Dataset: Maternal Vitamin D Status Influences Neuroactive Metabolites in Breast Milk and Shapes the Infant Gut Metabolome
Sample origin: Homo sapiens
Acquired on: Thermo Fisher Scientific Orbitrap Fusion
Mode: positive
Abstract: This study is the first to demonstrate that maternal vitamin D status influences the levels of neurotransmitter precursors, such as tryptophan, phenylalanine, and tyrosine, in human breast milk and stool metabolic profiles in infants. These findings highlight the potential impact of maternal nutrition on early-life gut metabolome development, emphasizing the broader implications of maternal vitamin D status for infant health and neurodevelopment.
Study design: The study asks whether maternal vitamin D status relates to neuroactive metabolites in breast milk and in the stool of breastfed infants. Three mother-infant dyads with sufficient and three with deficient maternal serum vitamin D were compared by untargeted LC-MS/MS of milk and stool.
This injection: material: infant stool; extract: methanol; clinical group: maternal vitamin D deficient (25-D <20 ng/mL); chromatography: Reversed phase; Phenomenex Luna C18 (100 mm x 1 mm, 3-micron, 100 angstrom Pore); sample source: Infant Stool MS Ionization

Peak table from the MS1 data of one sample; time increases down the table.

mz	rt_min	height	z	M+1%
252.073	4.95	3.5e4	-	-
129.091	5.00	1.9e4	-	-
164.948	5.00	3.4e4	-	-
434.213	5.02	4.3e4	1	21
371.265	5.02	2.1e4	-	-
129.055	5.03	1.3e5	-	-
371.344	5.04	1.5e4	-	-
371.301	5.07	6.6e4	1	26
213.185	5.07	1.7e4	-	-
371.366	5.15	1.7e4	-	-
127.050	5.20	4.6e4	-	-
372.303	5.20	1.6e4	-	-
371.261	5.23	1.5e4	-	-
163.940	5.29	6.2e4	-	-
148.039	5.30	1.5e4	-	-
371.263	5.32	1.5e4	-	-
129.055	5.32	1.3e5	-	-
371.300	5.34	7.0e4	-	-
241.216	5.35	1.7e4	-	-
355.070	5.36	2.4e4	-	-
242.183	5.38	1.6e4	-	-
371.301	5.42	6.9e4	1	25
520.139	5.43	1.7e4	-	-
185.117	5.46	2.1e4	-	-
171.102	5.52	2.1e4	-	-
371.367	5.52	1.6e4	-	-
151.024	5.54	1.5e4	-	-
171.102	5.58	2.1e4	-	-
169.052	5.61	1.7e4	-	-
180.088	5.70	1.7e4	-	-
371.301	5.74	8.2e4	1	25
134.045	5.75	1.7e4	-	-
294.118	5.78	3.0e4	-	-
371.264	5.78	1.8e4	-	-
157.086	5.78	2.0e4	-	-
276.108	5.81	2.3e4	-	-
347.145	5.82	3.7e4	-	-
372.304	5.82	1.7e4	-	-
181.951	5.85	1.9e4	-	-
171.102	5.86	2.2e4	-	-
371.344	5.86	1.8e4	-	-
371.301	5.88	6.5e4	-	-
371.340	5.91	2.3e4	-	-
199.133	5.98	1.7e4	-	-
446.120	6.00	1.9e4	-	-
371.301	6.04	6.6e4	-	-
153.956	6.04	1.6e4	-	-
371.301	6.11	7.3e4	-	-
371.300	6.18	5.6e4	-	-
371.329	6.26	6.8e4	-	-
371.301	6.29	7.5e4	-	-
371.265	6.30	1.7e4	-	-
308.211	6.31	1.6e4	-	-
135.945	6.34	3.3e4	-	-
372.304	6.36	1.9e4	-	-
186.981	6.39	3.6e4	-	-
371.330	6.40	6.1e4	-	-
136.953	6.40	4.4e4	-	-
116.972	6.43	4.0e4	-	-
371.301	6.44	8.1e4	1	23
241.143	6.51	1.6e4	-	-
146.938	6.51	1.6e4	-	-
129.055	6.54	1.3e5	-	-
372.304	6.55	1.9e4	-	-
163.965	6.56	1.7e4	-	-
371.365	6.59	1.8e4	-	-
140.996	6.59	1.8e4	-	-
161.970	6.61	3.7e4	-	-
205.086	6.61	2.5e4	-	-
371.301	6.63	7.5e4	-	-
367.150	6.64	2.5e4	-	-
143.959	6.64	2.3e4	-	-
257.113	6.71	4.2e4	-	-
184.986	6.73	8.4e4	-	-
171.102	6.74	2.3e4	-	-
371.292	6.77	1.7e4	-	-
371.301	6.78	8.0e4	-	-
129.055	6.79	1.4e5	-	-
371.344	6.81	1.8e4	-	-
159.969	6.82	1.1e5	-	-
139.963	6.86	2.0e4	-	-
129.055	6.88	1.3e5	-	-
371.301	6.91	7.5e4	-	-
209.154	6.92	1.7e4	-	-
371.366	6.95	1.8e4	-	-
210.076	7.00	1.6e4	-	-
371.362	7.00	1.6e4	-	-
371.343	7.01	1.6e4	-	-
371.301	7.06	5.6e4	-	-
149.060	7.07	2.9e4	-	-
131.049	7.08	1.6e4	-	-
536.394	7.10	1.7e4	-	-
103.054	7.11	3.0e4	-	-
182.081	7.11	1.6e4	-	-
182.067	7.12	3.3e4	-	-
371.344	7.16	1.6e4	-	-
118.967	7.19	1.8e4	-	-
372.304	7.22	1.9e4	-	-
371.366	7.22	1.5e4	-	-
171.102	7.23	2.3e4	-	-
129.055	7.26	1.3e5	-	-
371.264	7.28	1.6e4	-	-
372.304	7.32	1.7e4	-	-
371.301	7.38	6.8e4	-	-
371.300	7.50	6.6e4	-	-
593.157	7.52	1.8e4	-	-
372.304	7.56	1.8e4	-	-
137.046	7.58	1.9e4	-	-
129.055	7.62	1.3e5	-	-
183.051	7.62	3.5e4	-	-
371.263	7.64	1.6e4	-	-
372.304	7.66	1.6e4	-	-
129.055	7.69	1.3e5	-	-
441.393	7.70	1.8e4	-	-
371.300	7.73	5.3e4	-	-
371.341	7.73	1.9e4	-	-
371.301	7.82	7.3e4	1	25
171.102	7.85	2.1e4	-	-
129.055	7.89	1.3e5	-	-
371.301	7.91	6.7e4	-	-
371.300	8.10	7.3e4	1	23
371.365	8.10	1.7e4	-	-
329.134	8.16	5.0e4	-	-
116.107	8.18	3.0e4	-	-
371.301	8.22	7.4e4	-	-
129.055	8.25	1.2e5	-	-
289.122	8.27	2.8e4	-	-
190.107	8.31	2.0e4	-	-
372.304	8.33	1.9e4	-	-
129.055	8.34	1.2e5	-	-
371.367	8.34	1.8e4	-	-
478.221	8.41	2.0e4	-	-
372.304	8.46	1.8e4	-	-
129.066	8.59	2.3e4	-	-
147.076	8.59	2.3e4	-	-
131.082	8.60	7.5e4	-	-
129.055	8.62	1.3e5	-	-
371.301	8.62	6.8e4	-	-
171.102	8.62	1.9e4	-	-
620.768	8.63	5.3e4	-	-
173.128	8.64	2.4e4	-	-
371.332	8.69	4.9e4	-	-
460.363	8.70	1.6e4	-	-
197.103	8.70	5.4e4	-	-
621.270	8.70	3.8e4	-	-
133.076	8.70	2.7e4	-	-
171.102	8.74	1.8e4	-	-
371.329	8.75	6.8e4	-	-
429.690	8.77	1.7e4	2	57
548.742	8.79	1.7e4	-	-
371.301	8.86	6.6e4	-	-
371.301	8.91	6.2e4	-	-
371.365	8.91	1.6e4	-	-
458.200	8.91	1.8e4	-	-
279.134	8.96	5.0e4	-	-
276.108	8.96	4.2e4	-	-
182.985	8.97	1.0e5	-	-
183.149	8.99	2.0e4	-	-
371.343	9.04	1.9e4	-	-
341.145	9.05	1.6e4	-	-
127.050	9.08	1.8e4	-	-
371.329	9.11	6.4e4	-	-
129.055	9.12	1.1e5	-	-
350.171	9.15	4.4e4	1	20
137.082	9.17	2.0e4	-	-
129.055	9.18	1.2e5	-	-
371.329	9.18	5.0e4	-	-
243.183	9.18	2.1e4	-	-
180.096	9.22	1.7e4	-	-
238.130	9.23	2.7e4	-	-
371.301	9.24	6.4e4	1	26
371.329	9.28	6.0e4	-	-
539.208	9.30	6.6e4	-	-
129.055	9.37	1.2e5	-	-
371.301	9.43	6.6e4	1	24
590.757	9.43	1.7e4	2	58
479.187	9.46	1.9e4	-	-
414.357	9.47	1.6e4	-	-
126.103	9.49	3.3e4	-	-
113.071	9.49	1.7e4	-	-
129.055	9.49	1.1e5	-	-
131.974	9.50	5.9e4	-	-
234.087	9.51	1.6e4	-	-
111.092	9.56	2.3e4	-	-
372.304	9.56	1.7e4	-	-
229.155	9.57	4.7e4	-	-
224.112	9.60	1.8e4	-	-
227.103	9.63	2.3e4	-	-
196.083	9.65	1.5e4	-	-
342.130	9.67	3.4e4	-	-
371.301	9.68	6.6e4	-	-
182.081	9.70	1.8e4	-	-
316.212	9.71	1.7e4	-	-
371.300	9.72	5.3e4	-	-
240.181	9.74	1.3e5	-	-
202.107	9.76	1.9e4	-	-
371.300	9.77	5.9e4	-	-
357.177	9.78	2.3e4	-	-
171.102	9.78	1.6e4	-	-
204.089	9.83	1.8e4	-	-
575.404	9.83	4.2e4	1	40
146.060	9.84	1.1e5	-	-
144.081	9.84	3.6e4	-	-
171.102	9.84	1.6e4	-	-
159.092	9.85	5.9e4	-	-
221.092	9.85	4.7e4	1	14
130.065	9.85	3.6e4	-	-
118.065	9.85	3.2e4	-	-
132.081	9.86	2.7e4	-	-
170.060	9.86	2.6e4	-	-
237.087	9.86	2.5e4	-	-
371.300	9.87	6.5e4	-	-
206.094	9.87	2.3e4	-	-
217.105	9.88	2.8e4	-	-
225.119	9.88	2.8e4	-	-
196.126	9.88	2.3e4	-	-
207.101	9.88	1.7e4	-	-
158.096	9.91	2.3e4	-	-
371.301	9.92	5.8e4	-	-
371.328	9.95	6.0e4	-	-
345.129	9.95	1.8e4	-	-
140.082	9.96	3.5e4	-	-
372.304	9.97	1.5e4	-	-
221.165	9.98	2.3e4	-	-
217.107	10.03	1.8e4	-	-
371.301	10.07	6.3e4	-	-
611.283	10.09	1.7e4	-	-
298.097	10.09	2.0e4	-	-
371.301	10.15	6.1e4	-	-
549.750	10.16	4.8e4	2	51
294.101	10.18	1.7e4	-	-
371.329	10.22	5.3e4	-	-
368.120	10.23	1.5e4	-	-
356.145	10.25	2.6e4	-	-
371.340	10.26	1.9e4	-	-
129.055	10.27	1.1e5	-	-
316.212	10.27	4.5e4	-	-
153.139	10.28	4.5e4	-	-
371.301	10.29	5.7e4	-	-
197.128	10.29	2.5e4	-	-
147.065	10.35	8.9e4	-	-
129.055	10.36	1.0e5	-	-
275.124	10.37	2.6e4	-	-
129.055	10.39	1.1e5	-	-
261.144	10.40	4.5e4	1	13
171.102	10.42	1.6e4	-	-
371.301	10.45	6.6e4	1	23
310.176	10.45	2.7e4	-	-
255.098	10.46	7.7e4	1	16
371.301	10.51	5.7e4	-	-
129.055	10.52	1.0e5	-	-
371.365	10.54	1.6e4	-	-
261.131	10.55	4.9e4	-	-
371.340	10.55	2.0e4	-	-
256.175	10.56	4.6e4	1	14
331.165	10.58	3.0e4	1	22
372.304	10.58	1.5e4	-	-
360.202	10.59	1.5e4	-	-
129.055	10.60	1.0e5	-	-
242.011	10.61	1.9e4	-	-
371.340	10.64	1.6e4	-	-
236.128	10.66	2.3e4	-	-
371.367	10.67	1.6e4	-	-
261.144	10.68	6.0e4	1	17
298.186	10.71	3.1e4	-	-
253.128	10.71	2.2e4	-	-
217.107	10.72	1.5e4	-	-
371.301	10.73	6.4e4	1	25
470.141	10.73	1.9e4	-	-
135.102	10.73	1.7e4	-	-
263.139	10.76	2.7e4	1	19
183.113	10.77	1.6e4	-	-
278.011	10.79	5.2e4	-	-
202.039	10.79	3.5e4	-	-
235.977	10.79	2.7e4	-	-
254.196	10.79	2.5e4	-	-
282.990	10.79	1.9e4	-	-
204.114	10.80	7.4e4	2	22
233.013	10.80	1.7e4	-	-
281.982	10.81	5.5e4	-	-
418.034	10.82	2.4e4	-	-
323.009	10.82	2.3e4	-	-
107.049	10.82	2.0e4	-	-
286.201	10.82	3.8e4	-	-
209.138	10.82	2.9e4	-	-
179.064	10.82	2.1e4	-	-
260.140	10.84	1.6e4	-	-
129.055	10.84	1.1e5	-	-
195.601	10.84	3.2e4	2	23
129.055	10.87	1.1e5	-	-
371.340	10.89	1.7e4	-	-
585.286	10.89	1.7e4	2	55
371.344	10.90	1.8e4	-	-
129.055	10.95	1.1e5	-	-
293.113	10.97	2.2e4	-	-
371.301	10.98	6.1e4	1	24
217.107	10.99	1.6e4	-	-
330.166	11.02	1.1e5	1	15
305.157	11.04	6.1e4	1	15
304.121	11.04	4.2e4	-	-
269.113	11.04	3.0e4	-	-
224.092	11.04	1.6e4	-	-
160.097	11.05	5.6e4	1	11
129.055	11.05	9.6e4	-	-
371.329	11.05	4.7e4	-	-
295.115	11.09	4.0e4	-	-
129.055	11.10	9.7e4	-	-
203.650	11.10	2.8e4	-	-
226.127	11.10	2.4e4	-	-
201.160	11.11	1.5e4	-	-
330.228	11.14	1.8e4	-	-
129.055	11.15	1.0e5	-	-
162.113	11.16	1.9e4	-	-
155.604	11.16	1.9e4	-	-
310.201	11.16	1.8e4	-	-
216.114	11.17	4.6e4	2	25
342.212	11.20	2.6e4	-	-
373.269	11.20	3.0e4	-	-
297.154	11.20	2.0e4	-	-
314.181	11.20	1.6e4	-	-
129.055	11.23	1.0e5	-	-
371.303	11.24	3.8e4	-	-
238.180	11.28	1.8e4	-	-
129.055	11.29	9.9e4	-	-
298.222	11.30	6.2e4	1	15
253.165	11.30	5.9e4	-	-
393.152	11.32	6.7e4	1	20
128.951	11.33	1.4e5	-	-
417.377	11.33	9.0e4	-	-
232.980	11.33	2.1e4	-	-
158.003	11.34	4.5e4	-	-
129.055	11.34	1.1e5	-	-
371.327	11.34	7.4e4	-	-
516.237	11.34	1.6e4	-	-
200.972	11.35	4.7e4	1	23
217.122	11.35	4.3e4	2	20
130.966	11.35	3.2e4	-	-
111.968	11.35	2.5e4	-	-
125.986	11.35	1.6e4	-	-
117.960	11.36	3.8e4	-	-
365.157	11.36	1.5e4	-	-
312.217	11.37	2.1e4	-	-
371.289	11.37	1.9e4	-	-
217.107	11.37	1.6e4	-	-
371.329	11.39	8.3e4	-	-
349.183	11.39	7.4e4	1	20
171.102	11.39	1.5e4	-	-
115.964	11.40	9.2e4	-	-
188.092	11.40	2.0e4	-	-
306.137	11.42	4.4e4	-	-
356.192	11.42	2.1e4	-	-
198.128	11.42	1.5e4	-	-
390.561	11.43	1.3e5	3	78
147.065	11.43	9.1e4	-	-
328.160	11.43	2.6e4	-	-
585.337	11.43	1.6e4	-	-
195.088	11.44	1.2e5	-	-
371.297	11.44	2.4e4	1	39
114.972	11.45	4.3e4	-	-
129.055	11.46	1.2e5	-	-
236.939	11.46	3.8e4	-	-
148.977	11.46	2.7e4	-	-
167.013	11.46	1.5e4	-	-
220.083	11.47	1.6e4	-	-
371.300	11.49	5.4e4	1	22
456.280	11.53	2.5e4	1	24
312.202	11.53	2.1e4	-	-
411.222	11.53	1.9e4	-	-
371.301	11.54	5.7e4	-	-
218.130	11.54	1.8e4	-	-
268.212	11.54	1.6e4	-	-
341.181	11.54	3.0e4	-	-
223.154	11.54	2.5e4	-	-
358.207	11.56	3.2e4	-	-
386.238	11.58	4.9e4	1	22
371.301	11.60	6.1e4	1	22
619.825	11.61	1.5e4	2	109
620.076	11.62	1.6e4	-	-
342.249	11.63	8.1e4	1	15
287.081	11.63	2.3e4	-	-
218.120	11.63	2.0e4	-	-
162.113	11.63	1.6e4	-	-
270.170	11.64	1.6e4	-	-
433.236	11.65	5.4e4	1	22
458.228	11.65	1.7e4	-	-
105.001	11.66	3.4e4	-	-
297.191	11.66	5.6e4	1	16
393.209	11.67	6.2e4	-	-
530.963	11.68	1.8e4	3	99
347.124	11.69	7.1e4	1	21
371.329	11.71	4.7e4	-	-
620.335	11.71	2.6e4	-	-
430.243	11.71	2.6e4	-	-
326.171	11.72	7.9e4	1	18
377.145	11.72	6.5e4	1	18
395.233	11.72	3.8e4	3	61
229.122	11.73	1.5e4	-	-
619.934	11.74	5.0e4	-	-
322.132	11.74	1.9e4	-	-
371.301	11.75	6.4e4	1	24
